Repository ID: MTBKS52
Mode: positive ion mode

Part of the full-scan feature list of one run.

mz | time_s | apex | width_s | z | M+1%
145.958 | 678 | 1.0e1 | 5 | - | -
182.186 | 678 | 6.1e0 | 3 | - | -
240.101 | 678 | 1.2e1 | 3 | - | -
144.980 | 679 | 7.1e0 | 6 | - | -
452.239 | 679 | 2.9e1 | 6 | - | -
100.010 | 680 | 1.1e1 | 7 | - | -
287.625 | 680 | 8.1e0 | 5 | - | -
701.361 | 680 | 6.1e0 | 4 | - | -
158.006 | 680 | 2.2e1 | 6 | - | -
111.979 | 680 | 1.3e1 | 4 | - | -
169.991 | 680 | 6.2e0 | 4 | - | -
110.018 | 681 | 3.0e1 | 10 | - | -
633.201 | 681 | 3.4e1 | 11 | - | -
571.251 | 681 | 6.1e0 | 4 | - | -
635.193 | 682 | 4.1e1 | 6 | 1 | 37
156.989 | 682 | 1.1e1 | 4 | - | -
561.272 | 682 | 2.9e1 | 7 | - | -
596.302 | 682 | 2.8e1 | 6 | - | -
112.968 | 682 | 5.6e0 | 5 | - | -
632.198 | 683 | 1.9e1 | 2 | - | -
130.005 | 683 | 1.0e1 | 6 | - | -
117.967 | 683 | 9.1e0 | 10 | - | -
261.221 | 683 | 4.2e1 | 7 | - | -
143.958 | 683 | 2.6e1 | 4 | - | -
165.985 | 683 | 1.5e1 | 6 | - | -
570.254 | 684 | 9.1e0 | 3 | - | -
171.991 | 684 | 6.1e0 | 8 | - | -
523.290 | 685 | 3.7e1 | 5 | - | -
110.020 | 685 | 2.9e1 | 8 | - | -
113.015 | 685 | 2.0e1 | 20 | - | -
154.998 | 685 | 1.3e1 | 5 | - | -
159.972 | 685 | 9.1e0 | 5 | - | -
487.246 | 686 | 3.1e1 | 6 | - | -
112.964 | 686 | 1.1e1 | 5 | - | -
142.962 | 686 | 6.2e0 | 3 | - | -
113.964 | 687 | 4.9e1 | 10 | - | -
128.950 | 687 | 2.6e1 | 8 | - | -
489.264 | 687 | 1.1e1 | 3 | - | -
112.519 | 688 | 1.8e1 | 8 | - | -
139.985 | 689 | 3.1e1 | 4 | - | -
336.263 | 689 | 2.2e1 | 6 | - | -
258.887 | 689 | 1.2e1 | 7 | - | -
412.198 | 689 | 1.1e1 | 4 | - | -
453.246 | 689 | 6.1e0 | 6 | - | -
130.009 | 690 | 1.2e1 | 6 | - | -
460.279 | 690 | 1.4e1 | 6 | - | -
154.991 | 690 | 1.4e1 | 5 | - | -
114.965 | 690 | 6.1e0 | 4 | - | -
581.289 | 690 | 5.1e0 | 3 | - | -
113.968 | 691 | 4.5e1 | 5 | - | -
110.017 | 691 | 3.3e1 | 11 | - | -
115.965 | 691 | 3.0e1 | 20 | - | -
102.011 | 692 | 6.1e0 | 3 | - | -
487.246 | 693 | 5.0e1 | 6 | - | -
145.954 | 693 | 1.7e1 | 3 | - | -
633.205 | 693 | 1.1e1 | 6 | - | -
405.255 | 693 | 9.1e0 | 5 | - | -
532.354 | 694 | 3.7e1 | 3 | - | -
182.978 | 694 | 2.3e1 | 8 | - | -
580.283 | 694 | 1.5e1 | 4 | - | -
287.632 | 694 | 1.1e1 | 6 | - | -
333.242 | 694 | 3.0e1 | 10 | - | -
469.241 | 694 | 2.7e1 | 8 | - | -
507.270 | 695 | 3.6e1 | 2 | - | -
288.629 | 695 | 1.6e1 | 5 | - | -
532.347 | 695 | 4.7e1 | 3 | - | -
452.239 | 695 | 3.5e1 | 4 | - | -
115.967 | 695 | 2.7e1 | 18 | - | -
115.962 | 696 | 2.1e1 | 5 | - | -
169.978 | 696 | 9.1e0 | 5 | - | -
100.011 | 697 | 1.2e1 | 9 | - | -
141.959 | 698 | 3.8e1 | 4 | - | -
130.968 | 698 | 2.1e1 | 16 | - | -
497.304 | 698 | 1.9e1 | 5 | - | -
128.950 | 698 | 1.9e1 | 3 | - | -
113.015 | 698 | 1.8e1 | 12 | - | -
406.178 | 698 | 8.1e0 | 5 | - | -
111.982 | 699 | 1.0e1 | 7 | - | -
560.373 | 699 | 2.4e1 | 4 | - | -
580.296 | 699 | 2.4e1 | 4 | - | -
515.325 | 699 | 1.7e1 | 5 | - | -
311.029 | 699 | 1.3e1 | 2 | - | -
573.220 | 699 | 1.1e1 | 5 | - | -
139.990 | 700 | 3.3e1 | 8 | - | -
158.001 | 700 | 1.9e1 | 10 | - | -
243.213 | 700 | 1.8e1 | 4 | - | -
153.979 | 700 | 8.1e0 | 6 | - | -
568.227 | 700 | 2.9e1 | 2 | - | -
140.996 | 700 | 2.5e1 | 6 | - | -
571.234 | 700 | 2.0e1 | 5 | - | -
100.013 | 700 | 1.0e1 | 4 | - | -
101.007 | 700 | 8.1e0 | 7 | - | -
142.999 | 700 | 7.6e0 | 10 | - | -
101.070 | 701 | 1.2e1 | 7 | - | -
143.044 | 701 | 5.1e0 | 6 | - | -
182.957 | 701 | 1.5e1 | 3 | - | -
109.519 | 701 | 6.1e0 | 4 | - | -
158.006 | 702 | 2.3e1 | 5 | - | -
165.990 | 702 | 1.3e1 | 8 | - | -
113.962 | 702 | 4.0e1 | 6 | - | -
110.019 | 702 | 3.6e1 | 42 | - | -
241.889 | 703 | 2.0e1 | 3 | - | -
100.961 | 703 | 6.1e0 | 4 | - | -
102.097 | 703 | 5.1e0 | 4 | - | -
146.988 | 703 | 5.1e0 | 8 | - | -
102.016 | 704 | 6.2e0 | 3 | - | -
117.967 | 704 | 6.1e0 | 3 | - | -
110.524 | 704 | 5.3e0 | 4 | - | -
158.961 | 704 | 5.3e1 | 4 | - | -
112.516 | 706 | 2.3e1 | 14 | - | -
653.214 | 706 | 7.1e0 | 5 | - | -
128.955 | 707 | 2.9e1 | 10 | - | -
130.009 | 707 | 1.4e1 | 15 | - | -
619.276 | 707 | 7.1e0 | 5 | - | -
111.520 | 707 | 3.5e1 | 34 | - | -
137.961 | 707 | 9.1e0 | 8 | - | -
313.903 | 707 | 6.1e0 | 7 | - | -
102.012 | 708 | 6.1e0 | 7 | - | -
101.012 | 708 | 7.1e0 | 9 | - | -
139.021 | 708 | 7.1e0 | 8 | - | -
114.018 | 708 | 6.1e0 | 5 | - | -
139.988 | 709 | 3.4e1 | 11 | - | -
100.011 | 709 | 1.5e1 | 7 | - | -
147.959 | 709 | 5.1e0 | 4 | - | -
140.959 | 709 | 1.1e1 | 3 | - | -
114.982 | 709 | 5.6e0 | 2 | - | -
522.283 | 710 | 4.3e1 | 6 | - | -
100.509 | 710 | 3.9e1 | 57 | - | -
138.973 | 710 | 6.6e0 | 5 | - | -
109.021 | 710 | 5.1e0 | 6 | - | -
165.984 | 710 | 1.2e1 | 4 | - | -
471.246 | 710 | 1.0e1 | 6 | - | -
154.986 | 711 | 2.1e1 | 10 | - | -
112.518 | 711 | 1.8e1 | 10 | - | -
241.880 | 711 | 1.7e1 | 2 | - | -
145.961 | 711 | 1.2e1 | 9 | - | -
520.320 | 711 | 6.1e0 | 3 | - | -
178.983 | 711 | 6.1e0 | 9 | - | -
115.968 | 711 | 2.4e1 | 9 | - | -
144.982 | 711 | 7.7e0 | 5 | - | -
101.070 | 712 | 1.4e1 | 13 | - | -
199.990 | 712 | 6.1e0 | 5 | - | -
793.554 | 712 | 6.1e0 | 4 | - | -
113.965 | 713 | 4.9e1 | 3 | - | -
454.294 | 713 | 1.5e1 | 5 | - | -
130.970 | 713 | 2.0e1 | 5 | - | -
113.019 | 713 | 1.9e1 | 11 | - | -
158.006 | 714 | 2.7e1 | 7 | - | -
169.976 | 714 | 1.0e1 | 5 | - | -
102.506 | 714 | 6.1e0 | 5 | - | -
130.966 | 714 | 2.1e1 | 12 | - | -
128.955 | 715 | 2.4e1 | 7 | - | -
748.534 | 715 | 1.0e1 | 5 | - | -
184.987 | 716 | 3.6e1 | 8 | - | -
101.075 | 716 | 1.0e1 | 6 | - | -
101.510 | 716 | 8.1e0 | 9 | - | -
112.956 | 716 | 8.1e0 | 3 | - | -
115.965 | 717 | 2.7e1 | 3 | - | -
156.985 | 717 | 1.5e1 | 5 | - | -
182.984 | 717 | 1.5e1 | 7 | - | -
137.962 | 717 | 9.1e0 | 6 | - | -
665.443 | 717 | 9.1e0 | 3 | - | -
660.491 | 718 | 1.9e1 | 3 | - | -
102.013 | 718 | 8.6e0 | 4 | - | -
141.959 | 718 | 3.6e1 | 5 | - | -
112.086 | 718 | 5.4e0 | 4 | - | -
433.236 | 719 | 2.2e1 | 5 | - | -
130.013 | 719 | 1.1e1 | 5 | - | -
616.465 | 719 | 2.0e1 | 8 | 1 | 60
158.001 | 719 | 1.8e1 | 7 | - | -
533.352 | 719 | 1.4e1 | 6 | - | -
142.986 | 719 | 1.1e1 | 4 | - | -
455.377 | 719 | 1.1e1 | 4 | - | -
600.439 | 720 | 8.1e0 | 6 | - | -
101.013 | 720 | 7.1e0 | 2 | - | -
572.435 | 721 | 3.3e1 | 7 | - | -
115.969 | 721 | 2.8e1 | 3 | - | -
241.885 | 721 | 1.6e1 | 9 | - | -
143.961 | 723 | 3.3e1 | 4 | - | -
511.386 | 723 | 2.1e1 | 6 | - | -
112.517 | 723 | 1.7e1 | 2 | - | -
490.338 | 723 | 1.3e1 | 7 | - | -
556.433 | 723 | 1.2e1 | 4 | - | -
113.966 | 723 | 4.9e1 | 37 | - | -
184.989 | 723 | 3.3e1 | 9 | - | -
438.376 | 723 | 1.2e1 | 6 | - | -
445.309 | 724 | 5.2e1 | 6 | - | -
322.295 | 724 | 2.0e1 | 4 | - | -
513.403 | 724 | 1.0e1 | 3 | - | -
182.970 | 724 | 2.6e1 | 3 | - | -
529.425 | 724 | 2.2e1 | 6 | - | -
542.410 | 724 | 1.8e1 | 6 | - | -
489.336 | 725 | 3.8e1 | 7 | - | -
117.962 | 725 | 1.0e1 | 4 | - | -
151.096 | 725 | 7.1e0 | 7 | - | -
425.362 | 726 | 2.7e1 | 3 | - | -
352.305 | 726 | 1.9e1 | 7 | - | -
391.289 | 726 | 7.1e0 | 3 | - | -
127.971 | 726 | 6.1e0 | 3 | - | -
468.387 | 726 | 5.5e1 | 5 | - | -
